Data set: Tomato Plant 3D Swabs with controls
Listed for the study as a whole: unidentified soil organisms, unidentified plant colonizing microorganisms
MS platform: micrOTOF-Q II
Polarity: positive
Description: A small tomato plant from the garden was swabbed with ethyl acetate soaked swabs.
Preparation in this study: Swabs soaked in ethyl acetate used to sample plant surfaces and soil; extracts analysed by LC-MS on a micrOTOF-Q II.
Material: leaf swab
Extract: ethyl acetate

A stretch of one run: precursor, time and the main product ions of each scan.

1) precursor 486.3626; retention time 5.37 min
- 484.4829;0.03
- 484.3187;0.02
- 483.2877;0.11
- 482.2856;0.06
- 446.3301;0.04
- 445.3250;0.12
- 376.2335;0.05
- 375.2327;0.23
- 374.2281;1.00
- 263.1047;0.03
- 262.1045;0.08

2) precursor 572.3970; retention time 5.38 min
- 570.4033;0.08
- 569.3764;0.07
- 512.3630;0.19
- 461.2690;0.09
- 460.2704;0.25
- 401.2459;0.14
- 400.2428;0.21
- 348.1410;0.06
- 317.1694;0.06
- 288.1167;0.09
- 267.1331;0.05
- 266.1339;0.12
- 248.1291;0.15
- 220.1334;0.05
- 195.1424;0.06
- 151.1270;0.10
- 150.1279;1.00
- 135.1049;0.06

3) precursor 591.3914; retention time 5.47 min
- 591.3839;1.00
- 589.4119;0.02
- 535.3299;0.02
- 533.3812;0.04
- 531.3633;0.03
- 482.2881;0.01
- 481.2792;0.08
- 480.2615;0.06
- 479.2610;0.13
- 423.1956;0.01
- 421.2580;0.02
- 419.2416;0.02
- 405.1901;0.02
- 309.1244;0.02
- 213.0786;0.03
- 211.0604;0.01
- 193.0547;0.02
- 150.1284;0.05

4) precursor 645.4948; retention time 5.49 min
- 645.4870;1.00
- 643.4653;0.05
- 642.4163;0.04
- 497.2756;0.02
- 150.1297;0.05

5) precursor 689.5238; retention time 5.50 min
- 687.4740;0.15
- 686.4595;0.19
- 632.4250;0.24
- 631.4134;0.86
- 628.4490;0.13
- 579.3176;0.26
- 576.3505;0.21
- 575.3470;0.13
- 574.3358;0.13
- 520.2971;0.11
- 519.2948;0.61
- 407.1676;0.25
- 325.1667;0.35
- 269.1016;0.32
- 252.0977;0.14
- 251.0940;1.00
- 233.0835;0.15
- 205.0857;0.20

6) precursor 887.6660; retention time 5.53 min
- 887.6540;1.00
- 884.8578;0.04
- 777.5540;0.07
- 776.5388;0.21
- 775.5272;0.33
- 664.4252;0.08
- 663.4061;0.19
- 645.3943;0.07
- 607.3517;0.03
- 589.3394;0.06
- 552.2882;0.04
- 551.2853;0.13
- 533.2734;0.06
- 439.1558;0.06
- 426.3643;0.08
- 425.3569;0.03
- 421.1459;0.05
- 217.1042;0.05

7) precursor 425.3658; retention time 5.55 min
- 425.3599;1.00
- 423.3245;0.19
- 407.2997;0.01

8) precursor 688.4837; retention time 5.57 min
- 688.4764;1.00
- 686.4601;0.15
- 632.4323;0.05
- 631.4213;0.18
- 629.4573;0.17
- 628.4543;0.35
- 576.3496;0.12
- 574.3299;0.06
- 572.3901;0.05
- 519.2965;0.09
- 517.3351;0.07
- 516.3292;0.29
- 404.2090;0.06
- 308.1510;0.11
- 269.1059;0.11
- 262.1490;0.06
- 251.0961;0.28
- 233.0834;0.08

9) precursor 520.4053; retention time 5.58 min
- 520.3976;0.51
- 518.3399;0.08
- 517.3353;0.11
- 481.2964;0.03
- 409.2813;0.07
- 408.2746;0.29
- 296.1487;0.25
- 279.1405;0.07
- 278.1405;0.26
- 252.1600;0.03
- 251.1494;0.15
- 250.1454;1.00
- 233.1426;0.03
- 232.1335;0.07
- 209.1223;0.05
- 191.1115;0.12
- 190.1241;0.05
- 163.1137;0.05

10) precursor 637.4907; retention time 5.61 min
- 635.4544;0.55
- 635.0953;0.15
- 634.4594;0.49
- 633.4316;0.23
- 598.4216;0.17
- 561.3316;0.14
- 398.2716;0.18
- 397.2786;0.83
- 313.1807;1.00
- 263.1993;0.14
- 136.1147;0.15

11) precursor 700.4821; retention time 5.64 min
- 700.4775;1.00
- 642.4592;0.05
- 641.4588;0.19
- 640.4587;0.35
- 589.3537;0.05
- 588.3521;0.12
- 529.3345;0.06
- 528.3296;0.32
- 445.2610;0.04
- 417.2108;0.05
- 416.2052;0.13
- 320.1502;0.26
- 302.1426;0.05
- 292.1569;0.06
- 275.1521;0.04
- 274.1479;0.09
- 256.1354;0.09
- 246.1530;0.04

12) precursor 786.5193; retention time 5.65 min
- 786.5126;1.00
- 728.5264;0.10
- 727.5101;0.37
- 726.4939;0.35
- 705.5410;0.10
- 666.4762;0.13
- 615.3660;0.14
- 614.3652;0.21
- 555.3441;0.11
- 554.3433;0.29
- 462.2140;0.10
- 347.1704;0.11
- 346.1679;0.27
- 328.1554;0.21
- 310.1472;0.13
- 300.1613;0.42
- 282.1562;0.17
- 254.1561;0.17

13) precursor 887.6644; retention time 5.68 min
- 887.6628;1.00
- 831.5911;0.06
- 777.5509;0.06
- 776.5350;0.20
- 775.5314;0.54
- 665.4109;0.05
- 664.4149;0.07
- 663.4148;0.19
- 646.3983;0.08
- 645.3937;0.08
- 589.3412;0.05
- 561.3369;0.05
- 551.2761;0.12
- 520.3640;0.05
- 519.3699;0.15
- 475.2953;0.05
- 421.1463;0.07
- 335.2143;0.06

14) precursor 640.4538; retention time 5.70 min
- 640.4459;1.00
- 638.5140;0.08
- 637.4720;0.11
- 636.9415;0.06
- 636.4463;0.05
- 313.1769;0.07
- 295.1484;0.04
- 253.0775;0.05

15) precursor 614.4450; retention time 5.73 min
- 614.4366;1.00
- 612.9128;0.01
- 587.4258;0.01
- 574.3213;0.01
- 559.3705;0.01
- 558.3772;0.01
- 504.3194;0.02
- 503.3175;0.13
- 502.3130;0.45
- 446.2591;0.01
- 428.2635;0.01
- 391.1932;0.04
- 390.1877;0.11
- 372.1832;0.02
- 334.1199;0.01
- 316.1129;0.02

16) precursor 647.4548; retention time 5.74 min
- 647.4486;1.00
- 645.4783;0.02
- 645.3583;0.01
- 638.0653;0.02
- 617.1940;0.02
- 608.4056;0.01
- 607.3823;0.03
- 547.3173;0.01
- 538.3230;0.02
- 537.3502;0.03
- 536.3289;0.07
- 535.3273;0.22
- 517.3187;0.08
- 497.2875;0.02
- 424.2020;0.02
- 423.1999;0.06
- 405.2003;0.01
- 150.1332;0.01

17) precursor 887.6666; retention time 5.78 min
- 887.6589;1.00
- 828.5535;0.05
- 776.5297;0.13
- 775.5350;0.30
- 764.5064;0.04
- 701.4437;0.04
- 664.4432;0.06
- 663.4066;0.21
- 645.3838;0.07
- 607.3444;0.05
- 589.3621;0.07
- 551.2999;0.08
- 534.2697;0.05
- 533.2887;0.05
- 521.3128;0.05
- 500.3088;0.04
- 421.1345;0.05
- 352.1413;0.04

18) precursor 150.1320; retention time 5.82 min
- 150.1291;1.00
- 136.1078;0.06
- 135.1050;0.44
- 134.0968;0.07
- 120.0805;0.03

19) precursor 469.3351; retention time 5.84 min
- 469.3330;1.00
- 467.3795;0.67
- 426.3521;0.05
- 330.1675;0.04
- 329.1859;0.22
- 260.1595;0.08

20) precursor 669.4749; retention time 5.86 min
- 667.5264;0.30
- 667.4740;0.31
- 667.1074;0.28
- 666.7830;0.27
- 666.4903;1.00
- 665.9502;0.22
- 569.3875;0.21
- 553.3486;0.17
- 335.1875;0.20
- 226.9472;0.38

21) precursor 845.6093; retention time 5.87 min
- 845.6010;1.00
- 843.5561;0.25
- 785.5910;0.24
- 735.4322;0.12
- 734.4861;0.12
- 733.4775;0.17
- 673.4501;0.22
- 562.3321;0.21
- 561.3372;0.31
- 492.2250;0.15
- 449.2239;0.11
- 417.2929;0.12
- 331.1239;0.12
- 297.0949;0.40
- 279.0872;0.52
- 261.0814;0.16
- 251.0839;0.30
- 233.0789;0.16

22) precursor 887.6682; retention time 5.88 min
- 821.5431;0.10
- 819.5159;0.12
- 777.5358;0.13
- 776.5303;0.44
- 775.5267;1.00
- 664.4082;0.27
- 663.4155;0.45
- 646.3948;0.13
- 645.3853;0.12
- 599.4844;0.13
- 552.2713;0.15
- 551.2782;0.21
- 533.2785;0.37
- 365.0801;0.16
- 335.2231;0.19
- 212.1252;0.15

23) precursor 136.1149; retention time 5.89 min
- 136.1132;1.00
- 134.0974;0.12
- 122.0954;0.04
- 121.0885;0.29
- 120.0796;0.12

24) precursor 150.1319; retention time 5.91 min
- 150.1290;1.00
- 136.1077;0.06
- 135.1051;0.49
- 134.0972;0.10
- 120.0802;0.01

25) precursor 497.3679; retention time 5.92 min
- 497.3663;1.00
- 495.5658;0.12
- 495.3902;0.03
- 494.5639;0.07
- 482.4173;0.02
- 480.4597;0.02
- 457.3493;0.02
- 456.3444;0.03
- 455.3420;0.03
- 453.3554;0.03
- 431.2538;0.03
- 329.1717;0.03
- 226.9555;0.03
- 158.9602;0.02

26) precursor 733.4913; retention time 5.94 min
- 733.4824;1.00
- 731.5268;0.08
- 730.5211;0.18
- 675.4705;0.07
- 674.4657;0.19
- 673.4632;0.33
- 622.3646;0.06
- 621.3584;0.10
- 618.4030;0.06
- 617.3926;0.06
- 562.3405;0.10
- 561.3351;0.29
- 505.2698;0.07
- 449.2132;0.08
- 297.0981;0.14
- 280.0907;0.06
- 279.0879;0.27
- 261.0811;0.06

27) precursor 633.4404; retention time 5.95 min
- 633.4365;1.00
- 631.4546;0.04
- 630.5682;0.04
- 579.3899;0.02
- 577.3688;0.03
- 524.3199;0.06
- 523.3208;0.30
- 522.3033;0.09
- 521.3065;0.51
- 465.2465;0.05
- 410.1727;0.05
- 409.1893;0.12
- 391.1659;0.04
- 226.9528;0.03
- 158.9677;0.03

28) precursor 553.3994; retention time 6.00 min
- 315.1813;0.05
- 314.1865;0.13
- 313.1829;1.00
- 312.1747;0.02
- 263.2012;0.04

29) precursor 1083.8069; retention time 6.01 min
- 555.3904;0.07
- 554.3924;0.29
- 553.3902;1.00
- 315.1805;0.03
- 314.1854;0.12
- 313.1830;0.81
- 263.1988;0.03

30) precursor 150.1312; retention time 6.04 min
- 150.1292;1.00
- 136.1064;0.03
- 135.1046;0.64
- 134.0975;0.13
- 120.0827;0.03

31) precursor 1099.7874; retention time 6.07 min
- 570.3845;0.04
- 569.3826;0.12
- 555.3898;0.07
- 554.3900;0.26
- 553.3878;1.00
- 315.1813;0.04
- 314.1838;0.12
- 313.1810;0.85
- 263.2002;0.05

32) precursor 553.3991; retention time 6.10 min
- 315.1795;0.04
- 314.1862;0.15
- 313.1831;1.00
- 312.1755;0.02
- 263.2002;0.05

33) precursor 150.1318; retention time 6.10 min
- 150.1291;1.00
- 136.1104;0.08
- 135.1055;0.60
- 134.0975;0.09
- 120.0816;0.02

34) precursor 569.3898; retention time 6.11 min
- 569.3834;1.00
- 567.4176;0.02
- 566.3723;0.03
- 565.3907;0.01
- 401.1921;0.02
- 329.1776;0.02
- 150.1292;0.01

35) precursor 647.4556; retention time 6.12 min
- 647.4470;1.00
- 645.4734;0.01
- 644.4616;0.02
- 591.3766;0.03
- 590.4432;0.05
- 589.4376;0.08
- 537.3341;0.12
- 536.3281;0.09
- 535.3227;0.22
- 477.3194;0.04
- 423.1945;0.07
- 391.2716;0.01
- 365.1927;0.02
- 313.0964;0.01
- 311.0756;0.01
- 286.1476;0.03
- 213.0764;0.04
- 167.0715;0.02

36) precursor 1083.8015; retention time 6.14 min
- 650.4422;0.03
- 555.3873;0.12
- 554.3918;0.34
- 553.3865;1.00
- 362.9161;0.04
- 315.1700;0.05
- 314.1813;0.21
- 313.1810;0.83
- 264.2107;0.04
- 263.2007;0.07
- 216.9203;0.05

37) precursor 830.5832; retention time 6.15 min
- 830.5766;1.00
- 828.5678;0.25
- 826.5961;0.14
- 771.5545;0.22
- 770.5468;0.49
- 718.4330;0.15
- 711.5434;0.14
- 710.5393;0.21
- 658.4321;0.22
- 598.4044;0.20
- 546.3076;0.16
- 486.2751;0.23
- 334.1640;0.24
- 316.1545;0.12
- 306.1679;0.13
- 295.1164;0.30
- 277.1082;0.25
- 150.1302;0.25

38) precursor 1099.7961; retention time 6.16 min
- 1042.7706;0.05
- 1041.7479;0.05
- 570.3888;0.18
- 569.3878;0.16
- 556.3914;0.08
- 555.3893;0.09
- 554.3945;0.18
- 553.3839;1.00
- 503.2733;0.06
- 384.1158;0.08
- 315.1754;0.05
- 314.1912;0.07
- 313.1814;0.84
- 263.1924;0.08
- 226.9497;0.12

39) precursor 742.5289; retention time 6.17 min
- 687.4766;0.33
- 685.5174;0.29
- 684.5156;1.00
- 633.4131;0.14
- 632.4134;0.27
- 630.3895;0.27
- 573.3929;0.20
- 572.3881;0.98
- 518.2651;0.24
- 489.3108;0.14
- 460.2620;0.62
- 308.1497;0.40
- 305.1753;0.24
- 269.1004;0.19
- 251.0942;0.20
- 244.1346;0.15
- 213.1263;0.15
- 212.1215;0.42

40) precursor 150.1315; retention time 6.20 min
- 150.1292;1.00
- 136.1082;0.05
- 135.1052;0.48
- 134.0964;0.09
- 120.0805;0.03

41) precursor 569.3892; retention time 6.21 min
- 569.3815;1.00
- 567.4110;0.11
- 566.4343;0.05
- 403.1933;0.03
- 402.1874;0.06
- 329.1736;0.04
- 328.1923;0.03
- 327.1995;0.21
- 314.1787;0.04
- 313.1808;0.13
- 242.1647;0.04
- 226.9609;0.03
- 158.9636;0.04

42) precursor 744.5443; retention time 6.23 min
- 742.5204;0.46
- 687.4786;0.31
- 685.5142;0.41
- 684.5132;1.00
- 635.3658;0.22
- 633.4155;0.19
- 632.4106;0.44
- 630.3892;0.21
- 573.3976;0.26
- 572.3890;0.58
- 489.3155;0.17
- 463.2305;0.20
- 460.2687;0.39
- 458.2484;0.17
- 308.1493;0.36
- 269.1009;0.34
- 251.0905;0.95
- 212.1195;0.28

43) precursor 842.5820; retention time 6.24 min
- 842.5695;1.00
- 783.5581;0.16
- 782.5505;0.32
- 730.4484;0.11
- 722.5284;0.07
- 671.4344;0.09
- 670.4238;0.18
- 611.4149;0.08
- 610.4031;0.17
- 498.2806;0.14
- 347.1675;0.10
- 346.1655;0.31
- 328.1546;0.07
- 318.1712;0.16
- 300.1618;0.23
- 282.1493;0.14
- 272.1693;0.07
- 254.1531;0.14

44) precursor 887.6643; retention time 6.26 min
- 887.6568;1.00
- 776.5299;0.20
- 775.5235;0.29
- 748.5174;0.06
- 745.2220;0.06
- 665.4072;0.12
- 664.4006;0.10
- 663.4056;0.17
- 589.3401;0.05
- 552.2927;0.07
- 551.3046;0.07
- 533.2670;0.21
- 519.3585;0.05
- 474.3055;0.07
- 439.1706;0.06
- 391.2746;0.06
- 249.1620;0.07
- 150.1283;0.18

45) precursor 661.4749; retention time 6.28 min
- 659.5015;0.24
- 658.4991;0.26
- 603.4435;0.07
- 602.4438;0.39
- 601.4411;1.00
- 550.3385;0.20
- 549.3364;0.80
- 546.3745;0.11
- 490.3171;0.20
- 489.3153;0.59
- 437.2105;0.22
- 378.1947;0.10
- 377.1923;0.33
- 226.0784;0.07
- 225.0777;0.51
- 207.0658;0.17
- 179.0722;0.09
- 161.0593;0.08

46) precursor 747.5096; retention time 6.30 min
- 747.5011;0.67
- 745.5374;0.29
- 745.0388;0.14
- 744.5331;0.44
- 688.4981;0.36
- 687.4724;0.29
- 685.5024;0.10
- 635.3723;0.10
- 632.4059;0.14
- 575.3499;0.18
- 572.3935;0.14
- 463.2236;0.11
- 269.1015;0.12
- 252.0936;0.20
- 251.0930;1.00
- 233.0849;0.30
- 205.0853;0.24
- 150.1279;0.17

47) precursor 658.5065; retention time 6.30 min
- 658.4988;1.00
- 656.4835;0.09
- 602.4456;0.20
- 601.4418;0.95
- 550.3381;0.08
- 549.3358;0.59
- 547.3769;0.11
- 546.3716;0.29
- 490.3163;0.08
- 489.3158;0.69
- 437.2112;0.11
- 434.2469;0.14
- 377.1927;0.22
- 225.0767;0.51
- 207.0683;0.12
- 189.0546;0.09
- 179.0716;0.09
- 161.0631;0.07

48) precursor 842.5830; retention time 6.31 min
- 842.5744;1.00
- 784.5723;0.16
- 783.5703;0.36
- 782.5493;0.37
- 762.6166;0.11
- 731.4521;0.09
- 672.4400;0.09
- 671.4454;0.14
- 670.4329;0.10
- 610.4047;0.17
- 558.3038;0.15
- 498.2742;0.32
- 347.1683;0.11
- 346.1624;0.45
- 300.1595;0.27
- 282.1465;0.10
- 254.1569;0.11
- 150.1287;0.10

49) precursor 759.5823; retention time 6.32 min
- 757.5395;0.89
- 756.5349;1.00
- 697.5224;0.21
- 696.5127;0.33
- 648.4481;0.09
- 647.4438;0.24
- 645.4144;0.13
- 644.4088;0.20
- 585.3915;0.23
- 584.3912;0.41
- 535.3173;0.11
- 473.2668;0.13
- 472.2641;0.31
- 360.1420;0.11
- 321.1533;0.09
- 320.1496;0.45
- 302.1399;0.09
- 284.1251;0.10

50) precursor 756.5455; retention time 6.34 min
- 698.5143;0.16
- 697.5142;0.55
- 696.5147;0.92
- 647.4421;0.29
- 645.4175;0.20
- 644.4153;0.57
- 585.3958;0.34
- 584.3909;0.88
- 473.2683;0.19
- 472.2630;0.87
- 360.1431;0.30
- 321.1517;0.19
- 320.1493;1.00
- 302.1396;0.30
- 292.1560;0.17
- 274.1427;0.37
- 256.1353;0.24
- 246.1511;0.18

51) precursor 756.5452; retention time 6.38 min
- 756.5369;1.00
- 697.5151;0.13
- 696.5146;0.34
- 647.4481;0.15
- 645.4084;0.07
- 644.4120;0.14
- 585.3851;0.11
- 584.3895;0.22
- 535.3213;0.08
- 532.2917;0.07
- 501.3131;0.07
- 472.2665;0.21
- 360.1411;0.14
- 320.1470;0.18
- 302.1377;0.09
- 274.1476;0.10
- 256.1366;0.10
- 150.1293;0.83

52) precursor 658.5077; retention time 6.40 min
- 658.5031;1.00
- 656.4879;0.47
- 655.5060;0.08
- 602.4514;0.16
- 601.4425;0.36
- 549.3370;0.60
- 547.3806;0.09
- 546.3727;0.23
- 545.3661;0.18
- 544.3642;0.20
- 489.3215;0.51
- 437.2202;0.19
- 434.2538;0.12
- 432.2397;0.18
- 377.1906;0.12
- 320.1143;0.09
- 225.0790;0.44
- 161.0658;0.11

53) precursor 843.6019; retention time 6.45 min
- 843.5903;1.00
- 840.5829;0.09
- 784.5837;0.09
- 783.5553;0.10
- 782.5391;0.09
- 731.4861;0.19
- 730.4559;0.09
- 558.2835;0.10
- 517.2786;0.13
- 491.3389;0.10
- 426.2260;0.12
- 347.1668;0.11
- 346.1642;0.25
- 328.1489;0.12
- 300.1590;0.19
- 282.1495;0.16
- 278.1607;0.10
- 150.1338;0.13

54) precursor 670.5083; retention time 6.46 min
- 670.5016;1.00
- 633.8860;0.01
- 629.3666;0.03
- 615.4489;0.01
- 604.3314;0.01
- 603.3475;0.02
- 602.3630;0.04
- 601.3580;0.09
- 560.3832;0.02
- 559.3770;0.14
- 558.3747;0.41
- 447.2574;0.07
- 446.2513;0.16
- 429.2382;0.02
- 428.2396;0.04
- 334.1302;0.04
- 316.1291;0.02
- 212.1125;0.01

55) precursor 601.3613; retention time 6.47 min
- 601.3524;1.00
- 599.5096;0.05
- 537.3980;0.04

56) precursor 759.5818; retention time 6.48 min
- 759.5745;1.00
- 758.0314;0.19
- 757.5393;0.33
- 757.0304;0.60
- 756.5259;0.63
- 696.5105;0.05
- 649.4427;0.04
- 648.4439;0.15
- 647.4504;0.32
- 644.4146;0.04
- 584.3864;0.06
- 537.2933;0.04
- 536.3379;0.07
- 535.3192;0.17
- 423.2011;0.14
- 320.1483;0.03
- 302.1406;0.04
- 150.1264;0.11

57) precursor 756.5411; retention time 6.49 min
- 756.5306;1.00
- 753.4717;0.02
- 696.5236;0.06
- 656.5861;0.02
- 648.4489;0.06
- 647.4474;0.24
- 644.4140;0.02
- 535.3235;0.10
- 473.2590;0.03
- 472.2656;0.04
- 423.1945;0.04
- 405.1730;0.02
- 320.1565;0.04
- 316.8525;0.02
- 274.1497;0.03
- 258.1434;0.02
- 256.1338;0.02
- 150.1291;0.08

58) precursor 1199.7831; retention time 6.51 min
- 1199.7717;1.00
- 1197.7544;0.27
- 1196.7634;0.03
- 1195.7263;0.03
- 1039.0009;0.03
- 923.6025;0.04
- 922.5850;0.08
- 921.5914;0.10
- 919.5538;0.02
- 901.6119;0.03
- 897.5865;0.06
- 703.4111;0.03
- 681.4193;0.03
- 670.4883;0.02
- 575.4059;0.04
- 259.1765;0.03
- 220.1810;0.06
- 219.1742;0.04

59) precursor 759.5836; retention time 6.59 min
- 759.5722;1.00
- 758.0339;0.07
- 757.5594;0.82
- 757.0363;0.20
- 756.5311;0.37
- 648.4440;0.22
- 647.4424;0.23
- 645.4412;0.14
- 637.3893;0.07
- 536.3321;0.12
- 535.3226;0.12
- 533.3134;0.07
- 516.3810;0.19
- 515.3752;0.18
- 432.2432;0.19
- 431.2541;0.21
- 423.1935;0.09
- 150.1286;0.09

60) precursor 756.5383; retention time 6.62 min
- 753.0058;0.95
- 717.4036;0.98
- 669.5530;0.93
- 646.4820;1.00
- 553.3793;0.66
- 431.2709;0.61

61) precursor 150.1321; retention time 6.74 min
- 150.1291;1.00
- 136.1078;0.04
- 135.1052;0.50
- 134.0966;0.09
- 120.0814;0.02

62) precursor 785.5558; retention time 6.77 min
- 785.5510;1.00
- 783.8136;0.02
- 783.5692;0.03
- 783.1868;0.02
- 782.8875;0.02
- 782.0787;0.02

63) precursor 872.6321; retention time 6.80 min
- 870.6016;0.69
- 816.5560;0.29
- 815.5667;1.00
- 812.6005;0.34
- 704.4333;0.20
- 700.4719;0.65
- 643.4194;0.45
- 591.3156;0.18
- 588.3488;0.42
- 343.1353;0.19
- 324.1182;0.28
- 323.1146;0.42
- 306.1057;0.31
- 305.1101;0.25
- 277.1111;0.31
- 269.0781;0.19
- 259.1030;0.31
- 241.0892;0.34

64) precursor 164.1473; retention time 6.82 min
- 164.1458;1.00
- 150.1172;0.05
- 149.1171;0.11
- 148.1109;0.07
- 135.1048;0.35
- 134.0979;0.09

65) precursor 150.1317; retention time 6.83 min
- 150.1295;1.00
- 136.1077;0.05
- 135.1057;0.51
- 134.0971;0.09
- 120.0827;0.03

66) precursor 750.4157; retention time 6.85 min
- 713.3967;0.03
- 712.3818;0.13
- 711.3793;0.46
- 710.3837;0.45
- 709.3804;1.00
- 696.3563;0.03
- 695.3491;0.10
- 694.3500;0.12
- 693.3510;0.22
- 656.3192;0.02
- 655.3107;0.02
- 654.3071;0.03
- 653.3077;0.03
- 631.4233;0.05
- 489.1713;0.02
- 487.1787;0.03
- 387.2112;0.03
- 333.0680;0.02

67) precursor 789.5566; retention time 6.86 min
- 789.5485;1.00
- 787.5891;0.20
- 787.0598;0.05
- 786.5709;0.25
- 786.0640;0.13
- 785.5489;0.15
- 730.5203;0.08
- 729.5295;0.21
- 678.4276;0.10
- 677.4267;0.28
- 674.4581;0.07
- 618.4075;0.09
- 617.4010;0.17
- 565.3038;0.07
- 505.2749;0.10
- 393.1506;0.06
- 297.0980;0.06
- 279.0878;0.09

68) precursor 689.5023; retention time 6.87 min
- 689.5000;1.00
- 686.4453;0.04
- 667.1473;0.08
- 579.3842;0.16
- 578.3707;0.15
- 577.3760;0.45
- 467.2600;0.05
- 465.2516;0.30
- 354.1389;0.07
- 353.1225;0.08
- 207.1133;0.07

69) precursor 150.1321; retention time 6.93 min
- 150.1300;1.00
- 136.1091;0.04
- 135.1059;0.51
- 134.0976;0.07
- 120.0814;0.02

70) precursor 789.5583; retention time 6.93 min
- 789.5504;1.00
- 787.5956;0.10
- 786.5824;0.16
- 731.5312;0.06
- 730.5349;0.14
- 729.5309;0.26
- 678.4235;0.14
- 677.4291;0.13
- 674.4579;0.07
- 618.4053;0.11
- 617.4031;0.23
- 565.3045;0.05
- 562.3359;0.05
- 506.2776;0.08
- 505.2804;0.13
- 297.0961;0.10
- 279.0871;0.27
- 207.1047;0.06

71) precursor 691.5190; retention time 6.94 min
- 691.5128;1.00
- 689.4952;0.39
- 635.4385;0.02
- 580.3854;0.09
- 579.3885;0.30
- 578.3680;0.05
- 577.3729;0.24
- 533.3750;0.03
- 523.3212;0.03
- 468.2705;0.03
- 467.2607;0.10
- 465.2484;0.08
- 447.2537;0.02
- 355.1290;0.04
- 354.1185;0.02
- 353.1204;0.03
- 226.9481;0.07
- 212.1245;0.03

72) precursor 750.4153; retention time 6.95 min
- 713.3846;0.02
- 712.3850;0.11
- 711.3787;0.32
- 710.3892;0.32
- 709.3785;1.00
- 696.3600;0.04
- 695.3616;0.10
- 694.3554;0.13
- 693.3487;0.25
- 654.3256;0.03
- 653.3119;0.05
- 637.2739;0.02
- 631.4221;0.04
- 471.1401;0.03
- 469.3098;0.04
- 387.1987;0.04
- 333.0631;0.03
- 315.0546;0.03

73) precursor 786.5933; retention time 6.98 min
- 786.5865;0.63
- 784.5527;0.26
- 730.5261;0.25
- 729.5257;1.00
- 678.4393;0.20
- 677.4207;0.38
- 675.4736;0.20
- 674.4598;0.23
- 618.4075;0.16
- 617.4019;0.98
- 505.2754;0.78
- 449.2041;0.14
- 297.0981;0.57
- 279.0903;0.56
- 261.0758;0.28
- 251.0892;0.16
- 233.0785;0.26
- 207.1027;0.18

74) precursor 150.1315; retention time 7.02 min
- 150.1303;1.00
- 136.1098;0.05
- 135.1062;0.50
- 134.0980;0.07
- 120.0820;0.01
